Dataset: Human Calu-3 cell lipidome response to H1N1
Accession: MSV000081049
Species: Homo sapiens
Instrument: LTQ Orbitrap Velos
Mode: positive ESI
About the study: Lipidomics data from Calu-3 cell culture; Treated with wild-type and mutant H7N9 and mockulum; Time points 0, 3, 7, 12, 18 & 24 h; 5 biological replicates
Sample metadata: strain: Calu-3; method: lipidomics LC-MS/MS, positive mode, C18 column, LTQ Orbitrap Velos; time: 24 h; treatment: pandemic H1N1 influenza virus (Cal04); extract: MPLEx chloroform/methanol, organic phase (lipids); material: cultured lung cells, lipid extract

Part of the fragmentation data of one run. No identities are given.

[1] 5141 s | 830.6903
- +++ (>50%): 184.0749
- + (<15%): 813.7030 / 812.7386 / 808.6498 / 773.2583 / 771.5377 / 770.9076 / 767.2452 / 689.6700 / 575.2532

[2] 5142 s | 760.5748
- +++ (>50%): 183.9877
- + (<15%): 743.5488 / 742.5085 / 701.3604 / 700.4955 / 619.6407 / 547.3861 / 505.1888 / 280.9530

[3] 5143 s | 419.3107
- +++ (>50%): 275.0857
- ++ (15-50%): 401.3300 / 293.1889 / 127.0386
- + (<15%): 410.9337 / 402.1752 / 383.4199 / 377.3406 / 361.1626 / 360.0367 / 359.0257 / 307.1599 / 166.9969 / 148.9999

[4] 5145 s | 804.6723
- +++ (>50%): 184.0187
- ++ (15-50%): 787.8113 / 591.3803
- + (<15%): 795.4829 / 787.0746 / 786.4003 / 761.7114 / 760.4742 / 746.4377 / 745.5514 / 728.3347 / 663.6785 / 661.9030 / 621.9277

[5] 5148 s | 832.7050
- +++ (>50%): 184.0069
- + (<15%): 815.5848 / 814.5421 / 808.2538 / 800.2979 / 789.5973 / 773.6523 / 772.6697 / 758.9041 / 745.5067 / 594.4993 / 573.9286 / 355.1399 / 184.9837

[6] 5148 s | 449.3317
- +++ (>50%): 266.9824 / 179.0239
- ++ (15-50%): 391.2258 / 346.9928 / 304.9401 / 266.0028 / 264.9807 / 224.9758 / 223.9922 / 207.9641 / 150.0245 / 149.0210 / 142.8376 / 137.9997

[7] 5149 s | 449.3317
- +++ (>50%): 431.3510
- ++ (15-50%): 432.2838 / 405.3167 / 391.1285 / 389.1755 / 361.1751
- + (<15%): 417.2454 / 408.1731 / 407.2990 / 367.2353 / 364.0857 / 291.1666 / 290.1488 / 289.2377

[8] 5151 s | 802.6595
- +++ (>50%): 183.9852
- ++ (15-50%): 784.7518
- + (<15%): 779.9686 / 759.5789 / 743.8018 / 742.5067 / 740.4872 / 717.5089 / 714.7162 / 648.4457 / 640.1293 / 574.5552 / 545.5005 / 349.2727

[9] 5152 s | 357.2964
- +++ (>50%): 115.0377
- ++ (15-50%): 287.0038
- + (<15%): 332.9337 / 315.1680 / 315.0098 / 314.9229 / 296.9172 / 285.0066 / 273.9755 / 256.9464 / 224.9747 / 205.9644 / 109.1003 / 95.0841

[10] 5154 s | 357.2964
- +++ (>50%): 339.2166 / 245.1065
- ++ (15-50%): 340.2225 / 311.1281 / 297.1563 / 133.0725 / 115.0297 / 113.1292
- + (<15%): 321.2480 / 298.3230 / 271.9612 / 227.2138 / 226.1389 / 209.1006

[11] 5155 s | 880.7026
- +++ (>50%): 821.6276 / 184.0710
- ++ (15-50%): 697.6373 / 675.6561 / 146.9799
- + (<15%): 880.7065 / 124.9982

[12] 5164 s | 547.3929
- +++ (>50%): 530.4149 / 435.2043 / 305.1111
- ++ (15-50%): 529.3894 / 323.2151
- + (<15%): 538.6006 / 511.5570 / 490.2244 / 489.2325 / 488.0274 / 487.1841 / 459.2632 / 417.2600 / 193.0508

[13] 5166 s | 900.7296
- +++ (>50%): 883.7645 / 882.7300 / 841.6995 / 601.5673 / 183.9964
- ++ (15-50%): 859.5031 / 843.6653 / 816.2422 / 621.4544 / 603.5835 / 464.5216
- + (<15%): 886.7043 / 738.5690 / 646.7057

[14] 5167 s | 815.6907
- +++ (>50%): 797.6133 / 184.0107
- ++ (15-50%): 798.4281 / 757.5391 / 755.5317 / 559.4830
- + (<15%): 807.0354 / 772.6971 / 771.6798 / 756.7517 / 753.7323 / 745.9235 / 548.3374 / 489.3346

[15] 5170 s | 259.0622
- +++ (>50%): 241.1829
- ++ (15-50%): 242.1772 / 240.1777 / 217.0739 / 203.1448 / 199.0796 / 185.0698 / 156.9956
- + (<15%): 230.2707 / 227.2286 / 215.1281 / 200.0088 / 177.0042 / 175.0646

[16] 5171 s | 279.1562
- +++ (>50%): 261.2221 / 205.1664
- ++ (15-50%): 221.0810 / 219.1131
- + (<15%): 251.1939 / 250.2688 / 237.1550 / 236.2343 / 234.1956 / 233.1748 / 223.2573 / 215.1899 / 201.0111 / 149.0896

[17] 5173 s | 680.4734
- +++ (>50%): 662.4727
- ++ (15-50%): 663.4111 / 624.5281 / 622.1666 / 620.4426
- + (<15%): 671.0609 / 641.9518 / 603.5737 / 592.3357 / 584.3459 / 574.5190 / 568.4089 / 557.6928 / 492.4014

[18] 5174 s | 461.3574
- +++ (>50%): 443.2932 / 403.1974 / 401.1789
- ++ (15-50%): 452.7267 / 444.3234 / 375.8730 / 321.2211 / 303.2313 / 289.1700 / 269.1940 / 155.1034 / 141.1554
- + (<15%): 402.3037 / 307.1887

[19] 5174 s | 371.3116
- +++ (>50%): 195.0334 / 129.0529 / 116.9666 / 111.0428 / 101.0586
- ++ (15-50%): 285.9036 / 285.0060 / 133.0842 / 104.9911
- + (<15%): 328.8988 / 268.9480 / 268.2610 / 207.9687 / 149.0424

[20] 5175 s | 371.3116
- +++ (>50%): 259.1994
- ++ (15-50%): 355.1096 / 353.1987 / 241.1238 / 147.0158 / 128.9854
- + (<15%): 354.4100 / 329.1627 / 313.3304 / 311.1400 / 283.1401 / 268.3135

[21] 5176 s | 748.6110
- +++ (>50%): 183.9985
- ++ (15-50%): 364.3228
- + (<15%): 731.5259 / 730.6532 / 729.9932 / 705.5345 / 702.4292 / 690.2979 / 688.4028 / 607.6254 / 605.5372 / 563.5767 / 385.3615 / 185.0632

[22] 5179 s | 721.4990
- +++ (>50%): 184.0285
- ++ (15-50%): 704.4740 / 703.5591 / 663.2889 / 661.2765
- + (<15%): 702.8936 / 689.4753 / 676.8567 / 675.4475 / 662.5895 / 595.4385 / 594.6462 / 547.4193 / 185.0795

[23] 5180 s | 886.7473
- +++ (>50%): 184.0886
- ++ (15-50%): 869.7146 / 868.9827 / 868.2355 / 826.6965 / 185.0322
- + (<15%): 844.9648 / 828.8287 / 826.0868 / 807.7291 / 801.5938 / 787.2661 / 629.9252 / 504.4485

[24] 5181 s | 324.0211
- +++ (>50%): 263.9299
- ++ (15-50%): 306.2202 / 265.0051
- + (<15%): 307.2302 / 305.2068 / 291.2767 / 282.2283 / 277.2191 / 266.2526 / 252.1736 / 238.9596 / 235.1672 / 185.2214 / 179.9944

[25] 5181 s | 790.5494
- +++ (>50%): 184.0710
- + (<15%): 731.4949 / 649.5092 / 205.9590 / 186.0754 / 185.0747 / 177.1111 / 164.0054 / 146.9796 / 133.0844 / 128.1056 / 124.9969

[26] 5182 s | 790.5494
- +++ (>50%): 773.6206 / 772.5203 / 731.5519 / 591.3961
- ++ (15-50%): 747.6737 / 730.3188 / 649.6749 / 605.6689 / 506.6113 / 184.0501
- + (<15%): 663.2795 / 607.6136 / 488.4447 / 333.1337

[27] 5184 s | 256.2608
- +++ (>50%): 239.1377 / 238.2087
- ++ (15-50%): 196.0009
- + (<15%): 241.1096 / 220.2639 / 214.1660 / 211.1248 / 210.0912 / 198.1934 / 182.2198 / 180.1499 / 179.1895 / 174.0249 / 156.1963

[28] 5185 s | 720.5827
- +++ (>50%): 184.0071
- ++ (15-50%): 703.0171
- + (<15%): 703.7765 / 702.0695 / 685.6339 / 662.9209 / 661.8011 / 660.3674 / 638.4399 / 594.4916 / 579.7291 / 574.5253 / 569.6127 / 545.5767

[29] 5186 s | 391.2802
- +++ (>50%): 279.0891 / 148.9168
- ++ (15-50%): 261.0661 / 166.9840 / 113.0724
- + (<15%): 374.2228 / 373.2215 / 333.0501 / 331.0998

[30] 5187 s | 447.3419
- +++ (>50%): 289.1469 / 141.0012
- ++ (15-50%): 429.3871 / 307.1231
- + (<15%): 431.3571 / 430.2154 / 428.3319 / 412.2282 / 403.3816 / 389.1176 / 387.3702 / 386.3675 / 148.9582 / 85.0698

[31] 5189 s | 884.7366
- +++ (>50%): 184.0222
- + (<15%): 867.7305 / 866.6785 / 826.8433 / 825.8644 / 825.1107 / 824.4127 / 797.4706 / 616.5808 / 600.9102 / 599.6616 / 504.3274

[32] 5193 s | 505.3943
- +++ (>50%): 488.3692 / 487.3794
- ++ (15-50%): 496.9244 / 447.3684 / 445.2767
- + (<15%): 484.6978 / 469.3748 / 460.5486 / 448.4015 / 446.0544 / 420.2967 / 417.2468 / 411.4099 / 399.3318

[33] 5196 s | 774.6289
- +++ (>50%): 183.9692
- ++ (15-50%): 731.6110
- + (<15%): 758.5618 / 756.8094 / 742.5869 / 705.7538 / 689.0668 / 633.7351 / 631.6505 / 518.4221 / 510.3133 / 506.6143 / 410.8963 / 185.0153

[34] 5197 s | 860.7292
- +++ (>50%): 184.0089
- ++ (15-50%): 860.7266 / 843.6711 / 842.6006
- + (<15%): 824.9902 / 819.9955 / 800.5498 / 774.5393 / 773.6625 / 762.6362 / 738.0143 / 676.4761 / 186.0936 / 185.0745

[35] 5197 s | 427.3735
- +++ (>50%): 129.0530 / 111.0427
- ++ (15-50%): 269.2076 / 101.0586
- + (<15%): 353.1885 / 324.3188 / 312.9168 / 308.9174 / 300.9503 / 234.1088 / 203.1254 / 185.1151 / 147.0631 / 139.1102

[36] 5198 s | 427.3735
- +++ (>50%): 269.1462
- ++ (15-50%): 287.1447
- + (<15%): 410.2280 / 409.2625 / 384.8676 / 369.1582 / 368.0237 / 367.0060 / 315.2446 / 297.2065 / 185.1158 / 141.0332 / 128.9487 / 111.1061

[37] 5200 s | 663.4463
- +++ (>50%): 551.3210 / 495.2599
- ++ (15-50%): 439.1976
- + (<15%): 607.3833

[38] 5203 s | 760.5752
- +++ (>50%): 184.0322
- + (<15%): 743.5735 / 742.5865 / 717.6533 / 703.0176 / 702.3120 / 701.4397 / 700.4911 / 673.3478 / 619.7159 / 547.4381 / 505.2282 / 504.2874 / 281.0829

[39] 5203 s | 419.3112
- +++ (>50%): 149.0216
- ++ (15-50%): 360.8351 / 135.0788
- + (<15%): 361.1661 / 318.9638 / 275.9714 / 223.9757 / 207.9721 / 123.1150 / 121.0995 / 117.0682 / 114.8646 / 109.0996 / 95.0847

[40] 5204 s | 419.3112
- +++ (>50%): 275.0410
- ++ (15-50%): 401.2340 / 359.1975 / 293.1087 / 127.0928
- + (<15%): 402.1998 / 383.1852 / 377.2000 / 376.2251 / 361.0923 / 289.1442 / 261.1580 / 148.9687 / 85.1173

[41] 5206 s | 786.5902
- +++ (>50%): 184.0671
- ++ (15-50%): 768.6249
- + (<15%): 777.8242 / 769.6250 / 757.1917 / 750.5732 / 727.5852 / 726.6365 / 725.5635 / 715.8231 / 699.1732 / 504.0865 / 502.0109 / 392.2825

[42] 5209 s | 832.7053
- +++ (>50%): 184.0285
- + (<15%): 814.5970 / 795.1453 / 774.4978 / 773.5759 / 772.6102 / 745.5319 / 594.6277 / 577.6146 / 576.9196 / 561.6152 / 534.4578 / 355.1365 / 185.0797

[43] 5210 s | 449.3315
- +++ (>50%): 304.9419 / 266.9843 / 224.9762 / 179.0246
- ++ (15-50%): 391.2265 / 268.0209 / 223.9885 / 222.9781 / 217.1440 / 207.9731 / 203.8824 / 150.0253 / 149.0217 / 137.9987

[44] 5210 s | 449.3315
- +++ (>50%): 431.3387
- ++ (15-50%): 432.2718 / 390.9056 / 389.2415
- + (<15%): 440.2089 / 427.9264 / 417.2021 / 403.1265 / 315.3024 / 310.3121 / 290.2786 / 289.2004 / 181.0438 / 179.0112

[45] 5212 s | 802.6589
- +++ (>50%): 184.0644
- + (<15%): 785.6351 / 784.6718 / 783.4390 / 759.5388 / 744.6060 / 743.7760 / 742.4092 / 740.7365 / 661.6056 / 557.4054 / 546.5826 / 545.5399 / 184.9524

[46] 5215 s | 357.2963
- +++ (>50%): 115.0377
- ++ (15-50%): 357.2926 / 287.0033 / 273.9719
- + (<15%): 315.1654 / 315.0061 / 314.9210 / 296.9178 / 272.9149 / 266.9967 / 224.9754 / 209.0754 / 123.1151 / 116.9665

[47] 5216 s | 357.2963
- +++ (>50%): 339.2367 / 245.1342
- ++ (15-50%): 296.9781 / 283.2507 / 132.9794 / 115.0664
- + (<15%): 340.2907 / 321.2074 / 314.0640 / 299.1206 / 271.9596 / 229.0456 / 227.1940 / 213.0829

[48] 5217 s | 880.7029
- +++ (>50%): 821.6276 / 184.0709 / 146.9799
- ++ (15-50%): 697.6369 / 675.6556
- + (<15%): 880.7055 / 124.9985

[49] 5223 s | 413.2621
- +++ (>50%): 301.1298
- ++ (15-50%): 395.2676
- + (<15%): 396.3045 / 394.3349 / 371.2273 / 369.1703 / 355.1565 / 353.1552 / 339.2305 / 302.2394 / 269.1902 / 255.2495 / 188.9813 / 171.0567

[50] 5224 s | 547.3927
- +++ (>50%): 305.1347
- + (<15%): 547.3919 / 467.2155 / 292.2318 / 263.0156 / 193.0105 / 134.0874 / 133.0844 / 121.0632 / 109.0999 / 95.0844

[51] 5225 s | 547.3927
- +++ (>50%): 435.3277 / 305.1242
- ++ (15-50%): 530.4099 / 529.4592 / 487.1808 / 323.0711
- + (<15%): 538.7715 / 511.4568 / 489.3409 / 488.4626 / 485.3332 / 434.3421 / 417.2478 / 263.0312

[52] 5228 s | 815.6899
- +++ (>50%): 797.7814 / 183.9894
- ++ (15-50%): 798.5900 / 756.7462 / 573.3339 / 559.4579
- + (<15%): 797.1411 / 788.2822 / 779.4115 / 757.3788 / 755.8008 / 704.0490 / 683.5745 / 583.5200

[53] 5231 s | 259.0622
- +++ (>50%): 241.1689 / 216.9058
- ++ (15-50%): 242.1874 / 203.1790 / 199.1330 / 147.1445
- + (<15%): 231.1064 / 230.1773 / 215.1409 / 200.0025 / 197.1465 / 182.9373 / 182.0364 / 160.0959

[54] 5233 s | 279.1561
- +++ (>50%): 261.1314 / 204.9273
- ++ (15-50%): 237.2498 / 221.0661 / 219.1520 / 167.0324 / 149.1227
- + (<15%): 262.2470 / 251.2005 / 243.1617 / 233.2186 / 219.9704 / 217.1009 / 150.0766

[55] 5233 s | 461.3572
- +++ (>50%): 222.9738 / 149.0215
- ++ (15-50%): 459.1813 / 223.9749 / 179.0242 / 137.9987
- + (<15%): 403.2273 / 401.2501 / 224.9756 / 195.0951 / 161.9979 / 123.1157 / 109.0990 / 95.0844

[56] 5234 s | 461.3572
- +++ (>50%): 403.2262 / 401.0392
- ++ (15-50%): 452.4445 / 444.4039 / 443.3938 / 417.2822 / 402.0443 / 303.1552 / 289.1102 / 141.0717
- + (<15%): 425.2031 / 307.1680 / 235.1293 / 85.0859

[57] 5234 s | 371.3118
- +++ (>50%): 195.0335 / 129.0531 / 111.0428
- ++ (15-50%): 285.9015 / 285.0062 / 133.0844 / 116.9668 / 104.9912 / 101.0585
- + (<15%): 355.0634 / 329.0043 / 268.9477 / 268.2611 / 147.0635

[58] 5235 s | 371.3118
- +++ (>50%): 259.1233
- ++ (15-50%): 355.0268 / 241.1631 / 146.9817 / 129.0539
- + (<15%): 371.3106 / 362.1341 / 354.2507 / 353.1886 / 329.0658 / 310.9370 / 288.9539 / 283.1057 / 111.0821

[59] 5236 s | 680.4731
- +++ (>50%): 663.4349 / 662.4703
- ++ (15-50%): 624.3824 / 595.1671
- + (<15%): 673.8645 / 645.7616 / 645.0544 / 638.4622 / 636.2129 / 622.1765 / 620.4163 / 552.3809 / 494.0903 / 327.2135

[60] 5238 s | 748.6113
- +++ (>50%): 184.0303
- ++ (15-50%): 730.8027 / 364.2736
- + (<15%): 739.4602 / 731.7753 / 729.8375 / 705.6472 / 690.4390 / 689.5439 / 688.3904 / 607.6959 / 563.6577 / 385.3776 / 184.9461
